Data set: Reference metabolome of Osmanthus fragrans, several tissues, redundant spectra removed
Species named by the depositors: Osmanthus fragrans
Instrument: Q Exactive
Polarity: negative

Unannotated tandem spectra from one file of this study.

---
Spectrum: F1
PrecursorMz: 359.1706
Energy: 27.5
MZ: [93.0344,111.0451,137.0246,155.0350,173.0452,174.0488,185.1181,359.1707]
rel: [13,3,4,4,100,4,17,16]

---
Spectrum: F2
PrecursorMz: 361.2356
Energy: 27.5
MZ: [59.0138,279.2325,280.2360,361.2354]
rel: [18,100,12,24]

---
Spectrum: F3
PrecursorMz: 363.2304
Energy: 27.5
MZ: [59.0136,61.9884,116.9724,163.0421,273.7122]
rel: [100,61,31,26,26]

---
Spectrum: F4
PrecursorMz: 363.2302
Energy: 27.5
MZ: [52.0985,57.9052,59.0137,61.7108,70.1622,70.1657,147.5897,153.7501]
rel: [23,24,91,26,29,100,27,21]

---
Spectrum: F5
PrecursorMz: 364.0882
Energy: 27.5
MZ: [59.0138,61.9882,78.9590,96.9696]
rel: [7,100,3,7]

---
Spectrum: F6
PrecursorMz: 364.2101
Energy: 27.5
MZ: [61.9882,364.2099]
rel: [100,5]

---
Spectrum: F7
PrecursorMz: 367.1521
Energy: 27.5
MZ: [128.1079,130.0872,172.0977,324.1809]
rel: [8,100,8,36]

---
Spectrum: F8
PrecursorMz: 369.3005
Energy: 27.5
MZ: [59.0138,61.9882,307.3000,308.3035,351.2899,352.2935,369.3006]
rel: [3,7,64,10,19,2,100]

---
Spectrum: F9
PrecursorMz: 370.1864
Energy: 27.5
MZ: [61.9882,121.0292]
rel: [100,7]

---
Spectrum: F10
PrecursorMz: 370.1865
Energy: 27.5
MZ: [59.0137,61.9882]
rel: [4,100]

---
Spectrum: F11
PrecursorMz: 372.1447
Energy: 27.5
MZ: [118.0661,144.0453,145.0534,148.0405,148.0772,160.0400,176.0714,177.0748,186.0192,189.0430,202.0507,203.0584,204.0299,204.0662,208.0976,209.1011,220.0613,234.0767,235.0798,340.1184,372.1446]
rel: [16,9,5,4,4,8,75,5,4,4,23,20,12,22,100,7,9,96,6,5,13]

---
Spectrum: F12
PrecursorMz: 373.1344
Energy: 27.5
MZ: [85.0294,191.0559,192.0593]
rel: [5,100,6]

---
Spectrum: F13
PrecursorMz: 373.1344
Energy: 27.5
MZ: [85.0293,93.0344,191.0558,192.0591]
rel: [7,3,100,4]

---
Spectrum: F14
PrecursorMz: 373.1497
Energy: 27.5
MZ: [81.0343,93.0343,99.0451,155.0345,173.0452,199.0973,373.1498]
rel: [3,4,100,3,15,30,12]

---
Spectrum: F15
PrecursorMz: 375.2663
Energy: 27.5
MZ: [61.9881,69.0717,69.9218,69.9258,70.0604,99.9253,100.9259,255.2319,339.8052,341.0950,371.7697]
rel: [68,20,41,100,20,35,23,64,27,23,25]

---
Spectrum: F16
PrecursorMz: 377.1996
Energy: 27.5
MZ: [96.9600,377.1995]
rel: [100,35]

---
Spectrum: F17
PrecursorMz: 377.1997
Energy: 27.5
MZ: [59.0137,96.9600,377.1995]
rel: [5,100,34]

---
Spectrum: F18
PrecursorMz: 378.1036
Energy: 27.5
MZ: [61.9883]
rel: [100]

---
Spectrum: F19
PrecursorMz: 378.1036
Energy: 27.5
MZ: [61.9882]
rel: [100]

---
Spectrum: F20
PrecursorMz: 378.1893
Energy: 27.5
MZ: [61.9883,378.1889]
rel: [100,5]

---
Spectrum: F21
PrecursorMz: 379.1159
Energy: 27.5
MZ: [83.0138,181.0868,182.0898]
rel: [5,100,7]

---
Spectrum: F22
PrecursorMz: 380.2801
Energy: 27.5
MZ: [59.0137]
rel: [100]

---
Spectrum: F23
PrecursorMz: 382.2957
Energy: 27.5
MZ: [59.0137]
rel: [100]

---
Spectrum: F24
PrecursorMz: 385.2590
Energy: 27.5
MZ: [59.0137]
rel: [100]

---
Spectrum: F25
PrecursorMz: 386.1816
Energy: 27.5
MZ: [59.0137,61.9882]
rel: [3,100]

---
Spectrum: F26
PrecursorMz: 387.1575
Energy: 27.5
MZ: [59.0137,61.9881,113.9956,156.0059,174.0167,247.1690,291.1596,292.1622,351.1798,387.1576]
rel: [10,7,19,4,100,3,47,7,11,7]

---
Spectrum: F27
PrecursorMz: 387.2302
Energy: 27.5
MZ: [53.0129,59.0137,59.9217,61.9881,161.1621,227.0064,243.0066,257.0506,273.9810,376.7294,383.4176]
rel: [33,100,31,39,37,35,30,34,33,37,43]

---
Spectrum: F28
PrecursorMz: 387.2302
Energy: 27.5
MZ: [58.0025,59.0138,70.9474,111.9589,117.8829,125.9458,142.1370,187.1555,357.6599]
rel: [40,100,93,39,39,46,38,41,42]

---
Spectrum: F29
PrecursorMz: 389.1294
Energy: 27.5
MZ: [59.0136,71.0136,72.9930,75.0086,149.0449,161.0450,179.0558,180.0585]
rel: [5,4,4,36,3,5,100,4]

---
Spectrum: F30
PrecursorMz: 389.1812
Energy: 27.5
MZ: [59.0136,181.1232,225.1129,226.1162,227.1196,389.1812]
rel: [3,23,100,9,4,43]
